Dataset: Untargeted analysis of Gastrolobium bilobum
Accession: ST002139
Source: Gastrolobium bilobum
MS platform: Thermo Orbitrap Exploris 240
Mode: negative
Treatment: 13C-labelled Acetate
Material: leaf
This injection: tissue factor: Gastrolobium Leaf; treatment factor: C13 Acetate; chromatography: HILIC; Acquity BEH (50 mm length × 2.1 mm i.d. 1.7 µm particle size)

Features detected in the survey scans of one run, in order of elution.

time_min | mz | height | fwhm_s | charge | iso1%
1.76 | 344.8771 | 5.1e4 | 2 | - | -
1.76 | 494.8264 | 4.5e4 | 3 | - | -
1.76 | 223.9086 | 8.1e4 | 9 | - | -
1.76 | 322.8931 | 7.0e4 | 5 | - | -
1.76 | 432.8572 | 6.1e4 | 4 | - | -
1.76 | 136.9099 | 5.9e4 | 3 | - | -
1.76 | 234.7614 | 5.1e4 | 2 | - | -
1.76 | 230.7664 | 4.3e4 | 1 | - | -
1.77 | 232.7639 | 7.2e4 | 2 | - | -
1.77 | 341.0878 | 1.1e5 | 1 | - | -
1.77 | 426.8387 | 9.7e4 | 4 | - | -
1.77 | 227.0542 | 6.2e4 | 6 | - | -
1.77 | 416.8833 | 1.0e5 | 3 | - | -
1.77 | 182.9992 | 5.9e4 | 7 | - | -
1.78 | 315.8931 | 5.3e4 | 4 | - | -
1.78 | 230.9984 | 4.4e4 | 7 | - | -
1.78 | 342.8773 | 1.7e5 | 6 | - | -
1.78 | 190.8425 | 7.5e4 | 16 | - | -
1.78 | 236.9529 | 5.0e4 | 4 | - | -
1.78 | 208.9346 | 3.5e5 | 6 | - | -
1.78 | 161.0456 | 1.6e5 | 1 | - | -
1.78 | 418.0593 | 8.0e4 | 1 | - | -
1.78 | 209.9343 | 4.9e4 | 6 | - | -
1.78 | 484.8706 | 4.6e4 | 5 | - | -
1.78 | 282.0844 | 3.6e5 | 1 | - | -
1.78 | 167.0657 | 2.0e5 | 1 | - | -
1.78 | 191.0197 | 1.4e5 | 8 | - | -
1.78 | 350.0719 | 1.3e5 | 1 | - | -
1.78 | 163.0523 | 1.1e5 | 1 | - | -
1.78 | 220.9597 | 1.1e5 | 5 | - | -
1.78 | 273.8911 | 7.9e4 | 5 | - | -
1.78 | 328.0901 | 6.5e4 | 1 | - | -
1.78 | 145.0507 | 4.9e4 | 2 | - | -
1.79 | 187.9418 | 4.7e5 | 1 | - | -
1.79 | 229.9372 | 2.9e5 | 1 | - | -
1.79 | 142.9817 | 2.2e5 | 6 | - | -
1.79 | 210.9315 | 1.8e5 | 6 | - | -
1.79 | 165.0590 | 1.6e5 | 1 | - | -
1.79 | 276.0177 | 1.5e5 | 1 | - | -
1.79 | 226.9964 | 1.4e5 | 1 | - | -
1.79 | 210.9692 | 8.8e4 | 1 | - | -
1.79 | 165.0225 | 7.8e4 | 1 | - | -
1.79 | 329.0880 | 6.8e4 | 1 | - | -
1.79 | 317.0211 | 6.1e4 | 1 | - | -
1.79 | 188.9419 | 5.0e4 | 2 | - | -
1.79 | 168.9810 | 4.9e4 | 7 | - | -
1.79 | 278.0180 | 4.8e4 | 1 | - | -
1.79 | 212.9650 | 4.8e4 | 2 | - | -
1.79 | 260.9660 | 4.5e4 | 1 | - | -
1.79 | 187.0976 | 8.3e4 | 2 | - | -
1.79 | 305.0126 | 4.8e4 | 1 | - | -
1.79 | 275.0100 | 4.4e4 | 1 | - | -
1.79 | 187.0379 | 2.7e5 | 1 | - | -
1.79 | 68.9957 | 2.2e5 | 9 | - | -
1.79 | 219.9629 | 8.0e4 | 7 | - | -
1.79 | 176.9495 | 6.3e4 | 1 | - | -
1.79 | 272.8832 | 5.3e4 | 2 | - | -
1.79 | 160.0616 | 4.8e4 | 2 | - | -
1.79 | 146.9660 | 3.9e5 | 8 | - | -
1.79 | 146.9386 | 2.9e5 | 11 | - | -
1.79 | 151.0612 | 1.9e5 | 1 | - | -
1.79 | 189.0349 | 8.3e4 | 1 | - | -
1.79 | 196.9943 | 7.1e4 | 10 | - | -
1.79 | 389.1126 | 6.6e4 | 1 | - | -
1.80 | 194.9058 | 3.2e5 | 6 | - | -
1.80 | 197.0666 | 2.0e5 | 1 | - | -
1.80 | 265.0540 | 5.7e4 | 1 | - | -
1.80 | 235.9536 | 1.5e5 | 4 | - | -
1.80 | 245.9841 | 1.3e5 | 2 | - | -
1.80 | 286.9508 | 1.1e5 | 7 | - | -
1.80 | 410.8647 | 1.9e5 | 5 | - | -
1.80 | 443.1196 | 1.0e5 | 1 | - | -
1.80 | 478.8519 | 6.8e4 | 9 | - | -
1.80 | 286.9119 | 6.5e4 | 5 | - | -
1.80 | 386.8415 | 5.7e4 | 6 | - | -
1.80 | 384.0725 | 4.7e4 | 1 | - | -
1.81 | 283.0783 | 4.8e5 | 1 | 1 | 10
1.81 | 334.0757 | 2.2e5 | 1 | 1 | 13
1.81 | 523.1223 | 1.2e5 | 1 | - | -
1.81 | 222.0893 | 6.2e4 | 1 | - | -
1.81 | 184.9159 | 5.8e4 | 3 | - | -
1.81 | 258.0659 | 2.5e5 | 1 | - | -
1.81 | 533.1512 | 2.3e5 | 1 | 1 | 22
1.81 | 220.0826 | 1.8e5 | 1 | - | -
1.81 | 241.0465 | 1.7e5 | 2 | - | -
1.81 | 119.0350 | 1.2e5 | 1 | - | -
1.81 | 200.9529 | 7.9e4 | 6 | - | -
1.81 | 336.0823 | 7.8e4 | 1 | - | -
1.81 | 550.1413 | 6.1e4 | 1 | - | -
1.81 | 601.1380 | 5.1e4 | 1 | - | -
1.81 | 240.9288 | 4.6e4 | 6 | - | -
1.81 | 260.0630 | 7.3e4 | 1 | - | -
1.81 | 154.9474 | 6.5e4 | 4 | - | -
1.82 | 330.1194 | 1.9e5 | 1 | 1 | 18
1.82 | 435.0906 | 1.3e5 | 1 | - | -
1.82 | 366.0962 | 7.0e4 | 1 | - | -
1.82 | 393.1149 | 4.3e4 | 1 | - | -
1.82 | 88.0040 | 8.2e4 | 1 | - | -
1.82 | 336.8588 | 4.8e4 | 6 | - | -
1.82 | 173.9575 | 7.7e4 | 7 | - | -
1.82 | 248.8871 | 5.8e4 | 7 | - | -
1.82 | 162.9869 | 4.3e4 | 3 | - | -
1.82 | 174.9541 | 1.1e5 | 6 | - | -
1.82 | 227.0599 | 7.5e4 | 6 | - | -
1.82 | 318.0208 | 4.9e4 | 1 | - | -
1.82 | 396.8917 | 4.5e4 | 2 | - | -
1.83 | 138.8601 | 1.6e5 | 11 | - | -
1.83 | 182.0459 | 1.4e5 | 1 | - | -
1.83 | 239.9032 | 5.0e4 | 3 | - | -
1.83 | 260.9163 | 4.9e4 | 6 | - | -
1.83 | 129.0193 | 1.6e5 | 1 | - | -
1.83 | 160.0074 | 6.1e4 | 1 | - | -
1.83 | 481.0964 | 1.5e5 | 1 | - | -
1.83 | 328.9041 | 6.1e4 | 7 | - | -
1.83 | 299.0773 | 4.2e5 | 1 | 1 | 20
1.83 | 155.0098 | 2.3e5 | 1 | - | -
1.83 | 367.0645 | 1.6e5 | 1 | - | -
1.83 | 242.9998 | 7.9e4 | 6 | - | -
1.83 | 111.0200 | 5.0e4 | 1 | - | -
1.83 | 174.0772 | 5.0e4 | 1 | - | -
1.83 | 240.8708 | 4.6e4 | 4 | - | -
1.84 | 335.0541 | 3.5e5 | 1 | 1 | 19
1.84 | 362.0730 | 1.6e5 | 1 | - | -
1.84 | 381.1016 | 1.5e5 | 1 | - | -
1.84 | 289.0597 | 1.5e5 | 1 | - | -
1.84 | 182.9846 | 1.4e5 | 1 | - | -
1.84 | 137.0245 | 5.6e4 | 2 | - | -
1.84 | 401.1093 | 5.3e4 | 1 | - | -
1.84 | 80.0016 | 5.0e4 | 2 | - | -
1.84 | 188.0565 | 4.6e4 | 2 | - | -
1.84 | 149.0456 | 4.4e4 | 2 | - | -
1.84 | 355.1036 | 3.3e5 | 1 | 1 | 15
1.84 | 303.0853 | 1.7e5 | 1 | - | -
1.84 | 330.1043 | 1.3e5 | 1 | - | -
1.84 | 423.0912 | 1.0e5 | 1 | - | -
1.84 | 305.0823 | 4.8e4 | 1 | - | -
1.84 | 375.8779 | 4.6e4 | 4 | - | -
1.85 | 269.0879 | 4.6e4 | 1 | - | -
1.85 | 329.0879 | 3.6e5 | 1 | 1 | 16
1.85 | 325.0930 | 2.7e5 | 1 | 1 | 20
1.85 | 197.9631 | 2.2e5 | 6 | - | -
1.85 | 397.0751 | 1.3e5 | 1 | - | -
1.85 | 341.1090 | 8.4e4 | 1 | - | -
1.85 | 393.0803 | 7.7e4 | 1 | - | -
1.85 | 465.0628 | 5.2e4 | 1 | - | -
1.85 | 324.9081 | 4.6e4 | 7 | - | -
1.85 | 371.0986 | 4.5e4 | 1 | - | -
1.85 | 375.0935 | 2.3e5 | 1 | 1 | 25
1.85 | 306.9191 | 1.1e5 | 5 | - | -
1.85 | 365.0644 | 9.1e4 | 1 | - | -
1.85 | 125.9000 | 5.9e4 | 4 | - | -
1.85 | 331.0803 | 4.7e4 | 1 | - | -
1.85 | 66.0098 | 9.8e4 | 1 | - | -
1.85 | 316.8745 | 8.4e4 | 9 | - | -
1.85 | 278.9303 | 5.7e4 | 6 | - | -
1.85 | 182.9992 | 5.5e4 | 1 | - | -
1.85 | 240.9455 | 5.1e4 | 4 | - | -
1.85 | 461.0676 | 5.0e4 | 1 | - | -
1.86 | 238.9317 | 1.0e5 | 9 | - | -
1.86 | 178.8152 | 6.8e4 | 6 | - | -
1.86 | 392.8954 | 5.2e4 | 6 | - | -
1.86 | 416.8834 | 4.8e4 | 3 | - | -
1.86 | 384.8621 | 8.8e4 | 4 | - | -
1.86 | 315.0723 | 5.3e5 | 1 | 1 | 14
1.86 | 258.9159 | 4.1e5 | 9 | - | -
1.86 | 383.0597 | 9.7e4 | 1 | - | -
1.86 | 230.7663 | 8.5e4 | 2 | - | -
1.86 | 192.8406 | 5.2e4 | 7 | - | -
1.86 | 155.8742 | 2.4e5 | 6 | - | -
1.86 | 232.9246 | 9.9e4 | 7 | - | -
1.86 | 374.9067 | 6.7e4 | 5 | - | -
1.86 | 247.9599 | 5.9e4 | 3 | - | -
1.86 | 400.0498 | 5.3e4 | 1 | - | -
1.87 | 144.9774 | 3.3e5 | 10 | - | -
1.87 | 116.9285 | 2.0e5 | 3 | - | -
1.87 | 157.8720 | 1.5e5 | 6 | - | -
1.87 | 226.8013 | 1.4e5 | 4 | - | -
1.87 | 232.7639 | 1.2e5 | 3 | - | -
1.87 | 224.8035 | 1.6e5 | 6 | - | -
1.87 | 234.7615 | 8.7e4 | 2 | - | -
1.87 | 335.8911 | 8.4e4 | 9 | - | -
1.87 | 472.8338 | 6.6e4 | 7 | - | -
1.87 | 162.0682 | 3.2e5 | 1 | - | -
1.87 | 328.0453 | 1.5e5 | 1 | - | -
1.87 | 160.0616 | 1.1e5 | 1 | - | -
1.87 | 230.0557 | 1.1e5 | 1 | - | -
1.87 | 182.9804 | 4.7e4 | 1 | - | -
1.87 | 98.9719 | 2.4e5 | 11 | - | -
1.87 | 112.9909 | 5.7e4 | 1 | - | -
1.88 | 174.9556 | 9.6e4 | 1 | - | -
1.88 | 112.9992 | 7.5e4 | 7 | - | -
1.88 | 443.8653 | 4.6e4 | 4 | - | -
1.88 | 236.7589 | 4.4e4 | 2 | - | -
1.88 | 327.9062 | 4.4e4 | 5 | - | -
1.88 | 285.9085 | 8.1e4 | 8 | - | -
1.88 | 100.9048 | 5.7e4 | 6 | - | -
1.88 | 93.0079 | 5.0e5 | 11 | - | -
1.88 | 235.9261 | 4.4e5 | 12 | - | -
1.88 | 293.0491 | 1.4e5 | 1 | - | -
1.88 | 242.9434 | 6.2e4 | 6 | - | -
1.88 | 212.8819 | 5.9e4 | 2 | - | -
1.88 | 435.8943 | 5.5e4 | 2 | - | -
1.88 | 404.8462 | 4.8e4 | 1 | - | -
1.88 | 367.9065 | 1.2e5 | 4 | - | -
1.88 | 540.8210 | 4.7e4 | 5 | - | -
1.88 | 157.0619 | 2.8e5 | 1 | - | -
1.88 | 254.9603 | 1.0e5 | 1 | - | -
1.88 | 194.9886 | 9.1e4 | 3 | - | -
1.88 | 256.9580 | 8.6e4 | 1 | - | -
1.88 | 242.0517 | 8.0e4 | 3 | - | -
1.88 | 109.0407 | 4.9e4 | 1 | - | -
1.89 | 530.8658 | 1.2e5 | 5 | - | -
1.89 | 210.8840 | 8.0e4 | 2 | - | -
1.89 | 310.9309 | 4.8e4 | 4 | - | -
1.89 | 332.9219 | 2.4e5 | 10 | - | -
1.89 | 462.8784 | 2.1e5 | 5 | - | -
1.89 | 123.9021 | 1.1e5 | 7 | - | -
1.89 | 112.9900 | 9.0e4 | 4 | - | -
1.89 | 88.0040 | 5.8e4 | 2 | - | -
1.89 | 144.8945 | 5.3e4 | 2 | - | -
1.89 | 100.9051 | 9.7e4 | 1 | - | -
1.89 | 210.9692 | 4.6e4 | 2 | - | -
1.89 | 215.0328 | 3.1e5 | 5 | - | -
1.89 | 400.9093 | 1.5e5 | 9 | - | -
1.89 | 307.0648 | 1.1e5 | 2 | - | -
1.89 | 173.0092 | 9.6e4 | 2 | - | -
1.89 | 371.9010 | 6.3e4 | 3 | - | -
1.89 | 165.0405 | 6.0e4 | 1 | - | -
1.89 | 598.8535 | 5.6e4 | 5 | - | -
1.89 | 184.9843 | 5.4e4 | 3 | - | -
1.90 | 133.0506 | 3.8e5 | 1 | - | -
1.90 | 191.0561 | 3.7e5 | 2 | 1 | 10
1.90 | 98.9068 | 2.7e5 | 2 | - | -
1.90 | 299.9192 | 2.4e5 | 2 | 1 | 12
1.90 | 129.0194 | 1.4e5 | 1 | - | -
1.90 | 82.9719 | 1.4e5 | 14 | - | -
1.90 | 142.8967 | 1.3e5 | 1 | - | -
1.90 | 112.9805 | 1.1e5 | 4 | - | -
1.90 | 174.9560 | 1.0e5 | 1 | - | -
1.90 | 275.9944 | 8.0e4 | 1 | - | -
1.90 | 59.0139 | 6.1e4 | 2 | - | -
1.90 | 262.9761 | 5.7e4 | 3 | - | -
1.90 | 176.9494 | 5.4e4 | 1 | - | -
1.90 | 256.0674 | 5.1e4 | 1 | - | -
1.90 | 212.9892 | 4.6e4 | 2 | - | -
1.90 | 269.0882 | 4.4e4 | 2 | - | -
1.90 | 225.0616 | 3.9e5 | 2 | - | -
1.90 | 68.9957 | 3.8e5 | 2 | - | -
1.90 | 129.9758 | 3.6e5 | 6 | - | -
1.90 | 191.0197 | 2.2e5 | 1 | - | -
1.90 | 344.9790 | 1.9e5 | 3 | - | -
1.90 | 112.9804 | 1.1e5 | 1 | - | -
1.90 | 299.0772 | 1.1e5 | 1 | - | -
1.90 | 217.0298 | 9.9e4 | 2 | - | -
1.90 | 99.0088 | 8.8e4 | 2 | - | -
1.90 | 267.0917 | 8.2e4 | 2 | - | -
1.90 | 143.0350 | 8.2e4 | 1 | - | -
1.90 | 283.1036 | 7.9e4 | 1 | - | -
1.90 | 292.9970 | 7.7e4 | 2 | - | -
1.90 | 145.0507 | 7.5e4 | 2 | - | -
1.90 | 131.0350 | 5.6e4 | 2 | - | -
1.90 | 237.0253 | 5.3e4 | 2 | - | -
1.90 | 294.9824 | 5.2e4 | 4 | - | -
1.90 | 443.0164 | 4.3e4 | 1 | - | -
1.90 | 173.0819 | 4.5e5 | 1 | - | -
1.90 | 160.0615 | 4.1e5 | 1 | 1 | 6
1.90 | 318.9799 | 2.4e5 | 3 | 1 | 18
1.90 | 193.0717 | 2.3e5 | 1 | - | -
1.90 | 131.0714 | 2.0e5 | 1 | - | -
1.90 | 220.0826 | 1.8e5 | 1 | - | -
1.90 | 491.1407 | 1.4e5 | 1 | - | -
1.90 | 126.9050 | 1.1e5 | 7 | - | -
1.90 | 375.0286 | 1.0e5 | 1 | - | -
1.90 | 190.8884 | 1.0e5 | 2 | - | -
1.90 | 245.0778 | 1.0e5 | 1 | - | -
1.90 | 144.9918 | 9.6e4 | 2 | - | -
1.90 | 283.0785 | 7.4e4 | 1 | - | -
1.90 | 188.8876 | 6.9e4 | 2 | - | -
1.90 | 117.0193 | 6.2e4 | 3 | - | -
1.90 | 96.0091 | 4.8e4 | 2 | - | -
1.90 | 325.9968 | 4.5e4 | 1 | - | -
1.90 | 248.0540 | 4.7e5 | 1 | - | -
1.90 | 316.0415 | 3.7e5 | 1 | - | -
1.90 | 212.9792 | 2.4e5 | 10 | - | -
1.90 | 268.0949 | 2.3e5 | 1 | - | -
1.90 | 119.0350 | 2.0e5 | 2 | - | -
1.90 | 384.0290 | 1.6e5 | 1 | - | -
1.90 | 201.1245 | 1.5e5 | 1 | - | -
1.90 | 180.0666 | 1.0e5 | 1 | - | -
1.90 | 332.0156 | 6.7e4 | 1 | - | -
1.90 | 184.8898 | 6.4e4 | 2 | - | -
1.90 | 264.0279 | 6.1e4 | 1 | - | -
1.90 | 201.0382 | 5.8e4 | 2 | - | -
1.90 | 467.9902 | 5.5e4 | 1 | - | -
1.90 | 259.0437 | 4.6e4 | 2 | - | -
1.91 | 222.0983 | 1.2e5 | 1 | - | -
1.91 | 452.0160 | 1.1e5 | 1 | - | -
1.91 | 157.0118 | 8.8e4 | 2 | - | -
1.91 | 227.0557 | 7.4e4 | 5 | - | -
1.91 | 84.9907 | 7.1e4 | 5 | - | -
1.91 | 187.8887 | 6.9e4 | 3 | - | -
1.91 | 268.1037 | 5.4e4 | 1 | - | -
1.91 | 222.0895 | 4.9e4 | 1 | - | -
1.91 | 444.9729 | 4.5e4 | 4 | - | -
1.91 | 168.9893 | 1.6e5 | 3 | - | -
1.91 | 244.9854 | 1.5e5 | 15 | - | -
1.91 | 230.9698 | 1.4e5 | 1 | - | -
1.91 | 468.8967 | 1.4e5 | 6 | - | -
1.91 | 536.8841 | 9.1e4 | 3 | - | -
1.91 | 520.0036 | 8.3e4 | 1 | - | -
1.91 | 112.9923 | 6.5e4 | 2 | - | -
1.91 | 334.0756 | 5.7e4 | 3 | - | -
1.91 | 255.0720 | 4.9e4 | 1 | - | -
1.91 | 250.9648 | 4.9e4 | 3 | - | -
1.91 | 192.8904 | 4.8e4 | 4 | - | -
1.91 | 317.9514 | 1.2e5 | 3 | 1 | 35
1.91 | 219.0146 | 1.2e5 | 3 | - | -
1.91 | 346.1256 | 7.2e4 | 1 | - | -
1.91 | 313.1141 | 5.9e4 | 1 | - | -
1.91 | 50.3251 | 4.5e4 | 3 | - | -
1.92 | 588.8975 | 5.0e5 | 2 | 1 | 9
1.92 | 690.8788 | 1.8e5 | 1 | - | -
1.92 | 758.8661 | 1.6e5 | 1 | - | -
1.92 | 792.8593 | 1.0e5 | 1 | - | -
1.92 | 826.8528 | 8.0e4 | 1 | - | -
1.92 | 604.8720 | 5.5e4 | 2 | - | -
1.92 | 657.3874 | 5.3e4 | 1 | 2 | 97
1.92 | 656.8849 | 3.2e5 | 1 | 1 | 16
1.92 | 724.8723 | 2.3e5 | 1 | - | -
1.92 | 622.8909 | 1.4e5 | 1 | - | -
1.92 | 725.3741 | 4.9e4 | 1 | - | -
1.92 | 249.9639 | 1.1e5 | 5 | - | -
1.93 | 227.0597 | 6.1e4 | 1 | - | -
1.93 | 309.0206 | 1.2e5 | 2 | - | -
1.93 | 447.0133 | 4.8e4 | 1 | - | -
1.94 | 189.0792 | 1.8e5 | 2 | - | -
1.94 | 175.0247 | 1.6e5 | 1 | - | -
1.94 | 131.0349 | 1.1e5 | 1 | - | -
1.94 | 173.0094 | 1.1e5 | 2 | - | -
1.94 | 329.0881 | 9.0e4 | 2 | - | -
1.94 | 219.0510 | 7.5e4 | 2 | - | -
1.94 | 325.1143 | 7.3e4 | 2 | - | -
1.94 | 231.1351 | 7.1e4 | 1 | - | -
1.94 | 379.0257 | 5.8e4 | 2 | - | -
1.94 | 182.0751 | 5.1e4 | 2 | - | -
1.94 | 173.0455 | 4.0e5 | 2 | 1 | 10
1.94 | 163.0612 | 3.4e5 | 2 | - | -
1.94 | 119.0350 | 2.6e5 | 2 | - | -
1.94 | 227.0774 | 2.3e5 | 2 | - | -
1.94 | 216.0401 | 1.8e5 | 2 | - | -
1.94 | 241.0330 | 1.7e5 | 2 | - | -
1.94 | 101.0244 | 1.6e5 | 2 | - | -
1.94 | 275.0385 | 1.2e5 | 1 | - | -
1.94 | 187.1087 | 1.0e5 | 1 | - | -
1.94 | 143.0350 | 7.5e4 | 2 | - | -
1.94 | 512.9829 | 6.3e4 | 2 | - | -
1.94 | 300.9742 | 6.2e4 | 2 | - | -
1.94 | 233.0304 | 6.1e4 | 1 | - | -
1.94 | 118.0420 | 4.6e4 | 1 | - | -
1.94 | 161.0455 | 2.5e5 | 2 | - | -
1.94 | 243.0509 | 2.4e5 | 1 | - | -
1.94 | 343.1247 | 1.6e5 | 2 | 1 | 25
1.94 | 371.1195 | 1.5e5 | 1 | - | -
1.94 | 173.0567 | 1.1e5 | 1 | - | -
1.94 | 297.1191 | 7.9e4 | 1 | - | -
1.94 | 311.0385 | 7.8e4 | 1 | - | -
1.94 | 195.0332 | 7.8e4 | 1 | - | -
1.94 | 128.0353 | 7.7e4 | 2 | - | -
1.94 | 444.9954 | 7.6e4 | 2 | - | -
1.94 | 172.0616 | 4.5e4 | 2 | - | -
1.94 | 209.0666 | 3.2e5 | 2 | 1 | 9
1.94 | 68.9958 | 1.3e5 | 1 | - | -
1.94 | 146.0459 | 9.9e4 | 1 | - | -
1.94 | 377.0077 | 9.0e4 | 2 | - | -
1.94 | 157.0530 | 8.3e4 | 1 | - | -
1.94 | 255.0722 | 7.5e4 | 2 | - | -
1.94 | 144.0666 | 6.5e4 | 2 | - | -
1.95 | 299.0985 | 1.1e5 | 1 | - | -
1.95 | 97.0119 | 8.2e4 | 2 | - | -
1.95 | 71.0139 | 7.7e4 | 2 | - | -
1.95 | 59.0139 | 6.4e4 | 1 | - | -
1.95 | 208.0544 | 5.8e4 | 1 | - | -
1.95 | 368.9614 | 5.5e4 | 2 | - | -
1.95 | 75.0087 | 2.4e5 | 22 | - | -
1.95 | 504.9366 | 5.1e4 | 2 | - | -
1.95 | 96.0203 | 4.7e4 | 4 | - | -
1.95 | 93.0079 | 5.0e5 | 3 | - | -
1.95 | 307.0647 | 1.2e5 | 1 | - | -
1.95 | 232.9868 | 6.0e4 | 2 | - | -
1.95 | 236.8305 | 5.9e4 | 8 | - | -
1.95 | 80.0016 | 5.4e4 | 4 | - | -
1.95 | 436.9490 | 4.7e4 | 2 | - | -
1.95 | 129.9364 | 1.5e5 | 2 | - | -
1.95 | 293.0491 | 1.4e5 | 2 | - | -
1.95 | 227.0553 | 6.9e4 | 2 | - | -
1.96 | 100.9336 | 3.9e5 | 1 | - | -
1.96 | 144.9235 | 3.6e5 | 1 | - | -
1.96 | 173.9261 | 3.1e5 | 2 | - | -
1.96 | 229.0484 | 1.1e5 | 2 | - | -
1.96 | 145.9236 | 5.6e4 | 2 | - | -
